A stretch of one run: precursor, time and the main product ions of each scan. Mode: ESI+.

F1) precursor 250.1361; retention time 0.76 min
84.0810 3; 86.0955 12; 95.0588 2; 103.0531 6; 104.0531 6; 110.0702 23; 111.0699 2; 116.0708 3; 120.0794 100; 121.0824 7; 129.1022 3; 156.0759 57; 157.0767 6; 166.0629 3; 169.1331 3; 219.1485 6; 220.1535 4; 235.1178 10

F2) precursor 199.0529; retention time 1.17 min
86.0957 36; 97.0386 3; 102.0902 3; 105.0689 6; 112.0859 10; 120.0811 5; 125.0333 7; 125.0699 9; 132.1029 6; 148.0279 3; 153.0651 100; 154.0664 7; 155.0729 4; 157.1063 17; 173.0724 5; 174.1348 21; 183.1460 6; 199.0529 63

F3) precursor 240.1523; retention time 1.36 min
84.0786 3; 86.0961 100; 87.0977 6; 110.0707 50; 116.0681 4; 120.0803 3; 129.0942 3; 138.0633 3; 156.0755 80; 157.0808 4; 183.1468 3; 191.1261 3; 197.1266 6; 199.1787 12; 207.1270 5; 211.1449 5; 235.1179 20; 236.1217 4

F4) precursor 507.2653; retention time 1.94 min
84.0800 12; 104.0533 4; 110.0704 43; 120.0799 6; 129.1020 15; 136.0753 6; 147.1109 4; 226.1558 5; 244.1655 33; 245.1672 5; 248.1505 4; 266.1623 11; 327.1344 3; 339.0964 4; 377.1916 4; 434.2136 4; 438.7362 4; 507.2649 100

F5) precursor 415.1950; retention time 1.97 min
84.0797 14; 110.0704 35; 129.0997 8; 136.0742 44; 147.1128 11; 217.1339 6; 226.1292 9; 227.1140 9; 239.1017 6; 240.1235 11; 244.1648 27; 312.1535 6; 338.8456 100; 339.1815 35; 371.6887 11; 385.6848 10; 391.2336 7; 407.2034 6

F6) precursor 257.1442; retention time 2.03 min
84.0785 3; 86.0960 8; 91.0517 3; 93.0688 4; 103.0521 7; 110.0706 33; 120.0798 100; 121.0819 4; 156.0468 3; 156.0758 51; 157.0790 6; 166.0619 4; 183.1454 3; 208.1225 3; 211.1432 6; 233.1641 11; 235.1190 11; 253.1298 29

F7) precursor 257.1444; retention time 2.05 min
83.0612 3; 86.0952 7; 93.0686 3; 95.0598 3; 103.0525 11; 110.0700 21; 120.0794 100; 121.0826 9; 156.0756 44; 157.0806 3; 162.1026 4; 183.1472 2; 191.1321 2; 211.1439 6; 233.1631 5; 235.1196 10; 253.1292 29; 254.1309 4

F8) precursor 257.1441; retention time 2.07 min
86.0954 19; 95.0594 2; 103.0533 10; 110.0700 34; 120.0792 100; 121.0831 18; 122.0702 2; 156.0762 60; 157.0749 5; 183.1503 3; 191.1273 2; 211.1442 3; 233.1650 9; 235.1183 16; 236.1222 3; 253.1287 30; 254.1381 2

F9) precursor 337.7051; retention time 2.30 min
84.0501 9; 86.1023 3; 115.0956 2; 120.0894 4; 130.0588 19; 136.0854 14; 143.1280 69; 144.1311 5; 147.0870 23; 171.1256 16; 227.1183 11; 233.1463 21; 234.1515 3; 244.1472 100; 245.1503 10; 261.1432 15; 262.1467 2; 268.1847 4

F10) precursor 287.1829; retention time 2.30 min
84.0870 5; 86.1026 8; 110.0793 8; 112.0946 13; 113.0790 5; 116.0787 100; 117.0824 5; 120.0890 18; 127.0958 14; 129.1134 5; 142.1082 38; 155.0918 7; 157.1197 5; 169.1216 15; 186.1492 18; 197.1176 6; 214.1464 62; 215.1486 7

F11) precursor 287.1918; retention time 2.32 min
84.0889 16; 86.1047 58; 110.0821 67; 111.0880 6; 112.0991 19; 116.0826 100; 120.0933 27; 127.1002 22; 129.1163 15; 142.1121 28; 143.1325 13; 166.0778 9; 169.1251 11; 186.1549 21; 214.1529 60; 235.1463 16; 251.1777 13; 253.1570 19

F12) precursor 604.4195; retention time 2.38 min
84.0965 18; 86.1135 29; 116.0915 17; 120.1050 16; 129.1276 32; 136.1018 40; 169.1668 40; 217.1649 20; 227.1478 28; 229.1651 23; 233.1750 17; 244.1784 28; 244.2157 19; 261.1734 22; 314.2342 19; 489.3331 41; 601.4579 23; 604.4198 100

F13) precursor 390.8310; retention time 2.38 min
84.0605 28; 84.0971 77; 86.1132 77; 110.0933 37; 116.0936 32; 120.1038 56; 127.1114 28; 129.1270 56; 130.0888 25; 136.1030 61; 147.1053 34; 159.1240 47; 217.1768 25; 229.2000 42; 244.1762 100; 244.2119 27; 245.1799 31; 249.2111 24

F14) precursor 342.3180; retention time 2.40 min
86.1160 13; 183.1912 9; 211.1930 10; 229.2075 100; 230.2107 10; 342.3175 19

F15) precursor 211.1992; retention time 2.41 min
86.1186 15; 87.1213 1; 98.0853 5; 114.1210 3; 115.1243 1; 127.1184 1; 137.1057 1; 138.1635 6; 153.1054 2; 154.1137 11; 155.1202 1; 155.1943 4; 183.1967 11; 184.2011 1; 194.1687 1; 211.1993 100

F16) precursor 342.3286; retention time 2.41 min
86.1187 13; 183.1973 10; 211.1997 10; 229.2146 100; 230.2175 12; 342.3289 19

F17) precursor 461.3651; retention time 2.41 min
86.1189 2; 110.0992 9; 157.1384 10; 178.1803 3; 205.1540 13; 223.2136 5; 229.2147 100; 230.2176 10; 233.1565 5; 251.2160 10

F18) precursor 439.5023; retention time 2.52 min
98.1064 7; 116.1252 4; 120.1374 9; 126.1145 8; 183.2365 33; 195.2046 2; 211.2450 59; 212.2493 5; 215.2414 4; 229.2641 77; 230.2673 7; 233.2756 2; 244.2467 5; 324.3857 3; 326.3634 100; 327.3676 13; 439.5028 32

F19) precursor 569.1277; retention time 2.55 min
110.1262 25; 115.1434 17; 116.1282 29; 120.1415 31; 129.1683 29; 136.1429 11; 141.1738 11; 169.2162 11; 198.2223 17; 211.2517 19; 215.2484 20; 226.2331 32; 229.2714 42; 230.2305 100; 231.2299 15; 244.2518 18; 245.2490 18; 339.3777 29

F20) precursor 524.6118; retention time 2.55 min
116.1292 38; 120.1415 16; 136.1438 29; 169.2190 82; 170.2224 9; 197.2289 100; 198.2320 11; 213.2301 8; 213.2675 22; 215.2488 14; 245.2494 9; 263.2730 43; 310.3701 35; 312.3514 95; 313.3545 15; 314.3690 18; 409.4891 29; 524.6098 10

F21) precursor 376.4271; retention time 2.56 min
120.1456 40; 121.1498 3; 217.2516 17; 218.2533 2; 229.2786 100; 230.2815 8; 245.2609 15; 376.4272 29

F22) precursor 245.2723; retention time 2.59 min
98.1170 8; 103.1149 2; 112.0909 1; 120.1506 48; 121.1535 6; 125.1432 1; 126.1511 1; 131.1261 2; 137.1502 2; 148.1629 1; 153.1554 6; 154.1634 33; 155.1683 3; 172.2127 6; 217.2609 9; 218.2642 2; 245.2721 100

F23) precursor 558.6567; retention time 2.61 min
98.1164 2; 126.1285 2; 263.2930 30; 264.2975 5; 360.4030 100; 361.4065 22; 362.4095 2

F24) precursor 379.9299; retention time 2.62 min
84.0930 24; 102.1144 55; 118.1539 100; 120.1504 43; 171.2113 37; 183.2193 11; 199.2235 25; 217.2605 68; 218.2619 10; 227.2355 48; 229.2518 36; 244.2735 15; 245.2723 68; 268.3214 54; 316.3467 10; 326.3627 19; 344.3823 65; 345.3833 9

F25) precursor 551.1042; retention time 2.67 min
120.1479 7; 127.1576 6; 133.1351 5; 136.1525 28; 155.1689 19; 213.2075 11; 217.2561 14; 230.2435 100; 231.2470 11; 235.2770 17; 245.2667 9; 252.2766 4; 263.2881 8; 337.4141 16; 360.3967 4; 365.4246 17; 366.4275 4; 399.4314 4

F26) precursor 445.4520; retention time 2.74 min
119.1041 7; 120.1352 11; 127.1446 14; 136.1381 100; 137.1427 9; 155.1534 18; 217.2348 53; 229.2615 60; 230.2651 8; 235.2533 64; 236.2581 10; 245.2426 24; 263.2610 19; 286.3091 14; 383.4080 55; 384.4101 12; 399.3884 33; 400.3951 10

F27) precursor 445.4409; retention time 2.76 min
119.1015 4; 120.1340 10; 127.1421 9; 136.1348 100; 137.1391 9; 155.1494 16; 217.2286 27; 229.2553 71; 230.2586 9; 235.2466 61; 236.2524 8; 245.2360 23; 263.2541 19; 286.3022 14; 383.3974 54; 384.4008 11; 399.3782 33; 400.3821 9

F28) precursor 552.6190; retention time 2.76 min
120.1340 3; 126.1099 4; 183.2293 26; 184.2355 4; 200.2252 4; 211.2373 36; 212.2448 3; 215.2327 4; 229.2554 100; 230.2160 8; 230.2595 16; 324.3723 27; 325.3751 6; 326.3508 7; 342.3871 12; 343.3963 3; 439.4882 8; 552.6195 79

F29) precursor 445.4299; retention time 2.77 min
119.0972 6; 120.1296 9; 127.1392 11; 136.1318 100; 137.1354 8; 155.1460 16; 217.2231 27; 229.2494 63; 230.2542 5; 235.2415 54; 236.2483 7; 245.2299 19; 263.2480 17; 286.2942 12; 383.3875 51; 384.3899 10; 399.3695 33; 400.3744 6

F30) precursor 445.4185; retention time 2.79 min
120.1263 14; 136.1280 100; 155.1416 23; 217.2176 37; 229.2439 67; 230.2467 16; 235.2355 65; 236.2410 13; 245.2234 29; 246.2238 8; 263.2387 23; 286.2876 23; 337.3541 6; 383.3788 89; 384.3806 18; 399.3585 34; 400.3598 11; 417.3728 6

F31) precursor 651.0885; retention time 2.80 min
116.1121 10; 120.1233 13; 136.1260 11; 155.1371 10; 173.1909 26; 183.2155 16; 201.1958 20; 213.1639 9; 217.2127 12; 229.2383 24; 230.1968 100; 231.1995 14; 244.2175 16; 300.3015 16; 365.3519 11; 423.4495 11; 594.5407 12; 609.5648 12

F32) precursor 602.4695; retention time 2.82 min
116.1093 41; 120.1210 17; 167.1380 28; 217.2070 90; 218.2108 12; 229.2307 12; 245.2106 60; 246.2145 11; 263.2263 15; 340.2479 73; 341.2494 14; 360.3135 100; 361.3161 23; 459.3628 46; 460.3655 12; 487.3665 29; 488.3684 9; 602.4675 8

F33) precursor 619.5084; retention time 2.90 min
86.1169 40; 120.1084 31; 185.2089 33; 199.1556 20; 212.1533 20; 213.2096 63; 217.1856 31; 227.1570 22; 229.2094 100; 245.1791 33; 249.1827 22; 294.2164 25; 312.3049 19; 326.2843 64; 342.2626 31; 344.2622 61; 583.4618 26; 606.4565 23

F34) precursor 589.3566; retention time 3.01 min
86.0986 4; 133.0427 3; 134.0282 5; 151.0551 28; 152.0395 5; 163.0564 15; 177.1096 2; 184.0815 5; 219.1204 19; 220.1244 3; 229.1628 22; 230.1652 2; 236.1477 39; 237.1481 5; 264.1438 27; 265.1476 4; 326.2191 100; 327.2221 16

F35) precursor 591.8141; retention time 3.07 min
154.1219 44; 155.0816 7; 182.1173 14; 183.1484 9; 213.0860 6; 215.1390 8; 217.1319 7; 229.1546 6; 230.1128 100; 231.1138 11; 236.1405 7; 317.1849 8; 326.2075 10; 337.2259 9; 345.1805 17; 365.2174 9; 589.3016 15; 590.3002 6

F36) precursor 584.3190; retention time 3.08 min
116.0692 32; 146.0341 43; 164.0441 40; 183.1485 43; 184.1517 6; 211.1436 64; 212.1470 7; 229.1542 19; 231.1232 100; 232.1261 16; 259.1178 56; 260.1218 9; 326.2071 82; 327.2075 15; 356.1703 53; 357.1738 15; 360.1911 19; 469.2528 10

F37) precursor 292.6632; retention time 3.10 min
86.0950 12; 116.0685 59; 123.0839 13; 146.0341 27; 147.0416 9; 153.1084 8; 163.0647 9; 164.0436 42; 178.0833 15; 185.1001 9; 217.0763 10; 231.1241 100; 232.1199 22; 245.1414 9; 259.1182 87; 260.1246 19; 275.2064 13; 283.1311 10

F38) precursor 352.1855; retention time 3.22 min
116.0691 12; 118.0567 4; 123.0546 16; 137.1046 10; 139.0675 4; 151.0826 4; 165.0663 6; 179.1165 51; 180.1196 10; 183.1457 9; 207.1115 10; 225.1165 4; 235.1068 100; 236.1089 8; 243.1791 4; 252.1216 4; 306.1426 4; 352.1873 54

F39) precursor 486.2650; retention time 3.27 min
112.1125 11; 120.0796 13; 127.0840 11; 154.1223 83; 155.1246 11; 160.1129 13; 182.1165 43; 217.1375 15; 229.1534 100; 230.1556 22; 245.1257 17; 286.1773 16; 317.1874 15; 323.1724 12; 345.1798 58; 383.2288 31; 399.2013 39; 400.2092 19

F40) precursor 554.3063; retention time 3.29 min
84.0423 10; 86.0934 25; 101.0685 8; 120.0812 30; 154.1222 37; 182.1144 9; 183.1481 7; 195.1117 8; 217.1328 9; 229.1512 8; 230.1092 7; 244.1266 10; 245.1118 100; 246.1157 16; 281.1853 7; 342.1782 15; 360.1910 15; 455.2618 17

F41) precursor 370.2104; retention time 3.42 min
86.0957 9; 132.0555 6; 160.0502 13; 161.0513 5; 178.0601 45; 179.0630 9; 183.1493 12; 188.0468 17; 206.0568 46; 207.0582 8; 211.1443 9; 229.1555 49; 230.1577 8; 231.0826 3; 273.1342 100; 274.1346 8; 301.1270 48; 302.1351 9

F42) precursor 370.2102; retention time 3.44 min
86.0956 14; 178.0598 46; 178.1217 5; 179.0607 7; 183.1464 17; 184.0750 9; 188.0448 12; 206.0562 27; 207.0617 8; 211.1434 10; 229.1531 49; 230.1606 9; 268.1303 6; 269.1339 12; 273.1340 100; 274.1357 12; 301.1256 41; 302.1322 8

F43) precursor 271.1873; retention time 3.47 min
81.0665 4; 82.0696 3; 84.9571 5; 102.0525 7; 138.0888 4; 179.0571 5; 180.0334 3; 183.0601 3; 191.0609 4; 200.1359 3; 202.0828 5; 205.0865 4; 233.1146 4; 237.1066 7; 248.1259 7; 260.1111 4; 261.0991 6; 271.1875 100

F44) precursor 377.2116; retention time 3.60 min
85.0650 10; 103.0587 7; 119.0823 7; 120.0795 100; 121.0812 7; 154.1225 7; 166.0851 66; 167.0906 7; 184.1287 20; 185.1355 7; 192.0757 11; 208.0987 6; 229.1568 6; 232.1338 12; 244.1249 7; 287.1528 10; 315.1497 9; 333.6516 6

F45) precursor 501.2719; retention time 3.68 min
116.0693 3; 119.0487 5; 136.0760 100; 137.0779 6; 155.0820 7; 176.0835 4; 202.1421 3; 217.1313 13; 229.1520 12; 230.1544 7; 235.0890 4; 235.1398 4; 245.1319 5; 287.1215 4; 383.2313 25; 384.2321 6; 388.2050 6; 399.2042 18

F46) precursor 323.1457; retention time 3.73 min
84.9581 4; 86.0967 6; 119.0922 4; 120.0773 5; 156.0795 3; 163.0602 3; 205.0121 4; 208.0961 3; 211.1067 4; 243.0505 4; 251.1278 10; 253.1295 3; 280.1864 6; 301.0421 4; 321.1621 3; 321.1917 6; 321.2140 5; 323.1462 100

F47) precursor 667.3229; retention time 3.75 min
140.0502 2; 167.0591 25; 168.0641 5; 185.0703 40; 186.0724 5; 195.0526 5; 213.0657 21; 229.1526 3; 263.1390 5; 264.1135 92; 265.1156 18; 292.1078 100; 293.1118 16; 294.1116 3; 302.1707 2; 352.1777 2; 360.1896 16; 361.1972 3

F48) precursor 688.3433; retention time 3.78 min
116.0700 17; 183.1482 40; 211.1435 79; 212.1480 7; 229.1539 7; 250.0608 28; 268.0707 99; 269.0760 15; 326.2071 100; 327.2088 21; 335.1495 95; 336.1525 17; 363.1436 49; 364.1464 16; 460.1969 55; 461.2012 13; 573.2782 17; 574.2809 6

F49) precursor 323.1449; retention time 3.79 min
147.0739 6; 156.0779 6; 162.1281 5; 164.0881 8; 168.0472 6; 188.1214 6; 234.0286 5; 244.0731 5; 244.1272 8; 250.1234 6; 251.1248 11; 271.1967 6; 290.1352 7; 291.1262 6; 292.1423 9; 321.1465 6; 321.2044 11; 323.1469 100

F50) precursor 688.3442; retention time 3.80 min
116.0696 15; 183.1482 36; 211.1428 57; 212.1479 11; 229.1512 7; 250.0609 26; 251.0584 5; 268.0702 100; 269.0719 11; 326.2069 83; 327.2100 9; 335.1500 75; 336.1501 16; 363.1454 54; 364.1473 9; 460.1974 44; 461.2007 7; 573.2878 13

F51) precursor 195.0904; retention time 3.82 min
83.0586 28; 98.0567 63; 121.0732 29; 127.0627 24; 135.0452 89; 148.1206 37; 149.1072 30; 151.0126 29; 152.1412 28; 153.0156 58; 154.0768 34; 162.0746 41; 169.1320 100; 171.0559 33; 171.0731 46; 174.0809 42; 176.0210 30; 176.0418 28

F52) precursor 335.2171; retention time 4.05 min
83.0607 17; 84.9584 16; 117.0745 16; 134.0978 23; 142.9988 18; 160.9902 18; 167.0543 15; 176.1467 16; 187.1376 18; 193.1228 25; 212.1086 27; 242.0610 20; 243.0882 22; 247.0171 17; 313.1133 16; 314.1060 17; 333.2090 24; 335.2195 100

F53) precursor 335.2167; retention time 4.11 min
85.0645 6; 99.0490 7; 157.1147 6; 238.9854 5; 244.1209 6; 245.1058 6; 272.1426 5; 275.1593 7; 288.1306 6; 290.1908 5; 297.1039 6; 297.1788 5; 301.0798 7; 312.1634 6; 313.1021 6; 322.6753 7; 333.1669 6; 335.2135 100

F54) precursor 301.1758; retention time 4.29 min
80.9912 8; 113.0613 7; 133.0607 6; 141.9643 5; 152.1111 6; 156.0341 8; 209.0873 8; 228.9222 5; 230.1180 11; 235.0238 7; 248.0522 9; 251.1121 6; 266.1342 6; 267.1462 5; 279.0895 23; 298.1002 7; 299.1960 5; 301.1757 100

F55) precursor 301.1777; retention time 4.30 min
99.9872 9; 107.0498 7; 116.0715 10; 117.0733 10; 168.0782 8; 188.0741 7; 200.0925 7; 219.1095 9; 229.1140 13; 241.1136 8; 254.1814 8; 258.0905 12; 276.1534 8; 278.2220 11; 291.0142 9; 297.1059 7; 299.0671 7; 301.1780 100

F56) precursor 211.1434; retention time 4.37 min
86.0948 10; 87.0928 4; 95.0829 3; 98.0530 4; 105.0312 3; 111.9950 4; 114.0897 3; 135.9709 3; 137.1401 3; 138.1276 10; 147.9428 3; 148.9944 3; 154.0735 7; 155.1510 3; 183.1462 10; 185.0585 4; 206.9704 4; 211.1409 100

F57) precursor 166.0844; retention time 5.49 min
84.9582 30; 103.0524 10; 108.0388 10; 120.0811 100; 121.0849 18; 131.0435 16; 138.1049 15; 144.0007 12; 149.0594 6; 149.1027 10; 164.0702 10

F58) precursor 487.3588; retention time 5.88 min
84.0423 5; 229.1587 11; 277.8180 6; 299.1722 7; 307.0701 5; 313.1520 8; 349.1113 11; 359.1648 5; 360.1914 5; 388.1354 6; 389.1786 5; 389.3901 7; 398.9591 7; 433.2279 5; 440.2552 6; 447.8267 8; 485.3674 6; 487.3564 100

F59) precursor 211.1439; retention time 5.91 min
86.0968 10; 96.9368 6; 114.0908 14; 127.0869 5; 138.1280 8; 167.1505 7; 167.9672 6; 170.1879 5; 183.1492 15; 183.9958 9; 193.8610 8; 211.1454 100

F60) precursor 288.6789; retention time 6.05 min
83.0575 14; 86.0941 16; 101.9409 12; 110.0702 45; 111.0741 11; 116.0692 100; 135.0814 10; 144.0796 14; 185.0686 10; 192.1464 12; 193.0860 12; 205.1421 13; 206.1332 10; 224.1612 11; 234.8641 11; 235.2615 15; 235.8914 11; 251.1518 14

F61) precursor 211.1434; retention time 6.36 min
83.0214 4; 86.0949 12; 98.0608 15; 99.9883 4; 113.0760 6; 114.0928 4; 115.0950 5; 126.1311 4; 138.1267 4; 153.0743 5; 153.1674 3; 154.0767 10; 154.1071 5; 158.0214 5; 183.1308 5; 188.0929 4; 191.9149 6; 211.1454 100

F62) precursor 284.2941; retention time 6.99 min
95.0827 8; 102.0908 16; 107.0798 9; 116.0722 13; 117.9535 6; 120.0788 9; 123.1205 9; 125.9828 7; 158.1500 10; 170.1968 11; 186.2245 16; 211.1243 6; 253.9090 8; 265.2107 12; 284.2906 100

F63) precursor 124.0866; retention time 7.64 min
101.9474 5; 124.0857 100

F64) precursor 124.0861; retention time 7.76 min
83.0630 4; 124.0862 100

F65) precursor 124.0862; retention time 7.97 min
116.9484 2; 124.0863 100

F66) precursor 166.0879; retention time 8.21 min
79.0505 14; 91.0543 10; 97.0626 8; 103.0466 14; 120.0798 100; 121.0844 33; 122.0976 8; 125.0696 11; 125.0899 42; 126.0753 10; 139.1195 17; 148.0869 11

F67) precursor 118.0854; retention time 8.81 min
117.0650 19; 117.9586 13; 118.0862 100

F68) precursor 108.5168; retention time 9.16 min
97.0047 100

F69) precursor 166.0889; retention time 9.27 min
120.0797 100; 123.0985 10; 124.0865 44; 148.0843 17; 150.0636 10; 166.0901 63

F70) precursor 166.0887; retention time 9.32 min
83.0602 12; 84.0434 9; 93.0688 5; 109.0765 5; 120.0785 100; 121.0829 14; 123.0792 6; 124.0881 18; 124.1258 7; 125.0825 9; 131.0417 5; 132.9982 4; 138.1042 3; 139.1166 5; 148.0851 6; 149.0691 9

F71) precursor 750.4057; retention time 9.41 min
175.1099 3; 219.0940 12; 237.1031 3; 271.0731 4; 317.0333 4; 331.1481 7; 387.2047 3; 471.1507 3; 473.1558 4; 653.3030 3; 693.3499 16; 694.3559 6; 695.3484 12; 709.3793 100; 710.3823 45; 711.3793 46; 712.3789 16; 713.3836 3

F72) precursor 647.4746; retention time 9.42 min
137.0459 2; 147.1199 14; 159.0235 3; 189.1691 2; 235.0568 12; 277.1747 2; 291.1191 17; 347.1813 15; 348.1831 5; 385.2303 3; 386.2432 2; 423.2215 2; 441.2979 8; 442.3035 3; 443.3207 2; 591.4171 2; 644.3422 2; 647.4737 100

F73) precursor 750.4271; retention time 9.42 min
147.1163 4; 219.0970 9; 220.0994 3; 299.0336 5; 317.0433 3; 331.1503 8; 431.1324 3; 471.1622 7; 653.3324 5; 693.3702 14; 694.3712 6; 695.3577 6; 696.3669 5; 709.3989 100; 710.4017 37; 711.4009 42; 712.3990 15; 713.4048 4

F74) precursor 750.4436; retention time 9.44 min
147.1230 9; 219.1031 8; 301.0382 3; 315.0748 3; 331.1591 4; 409.2475 3; 471.1734 3; 473.1743 4; 487.2051 3; 505.2173 3; 653.3521 3; 693.3873 11; 694.3907 6; 695.3785 6; 709.4149 100; 710.4191 41; 711.4146 43; 712.4188 11

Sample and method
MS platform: maXis
Method: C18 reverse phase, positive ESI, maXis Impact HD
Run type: blank
Project: HMP cultures full set
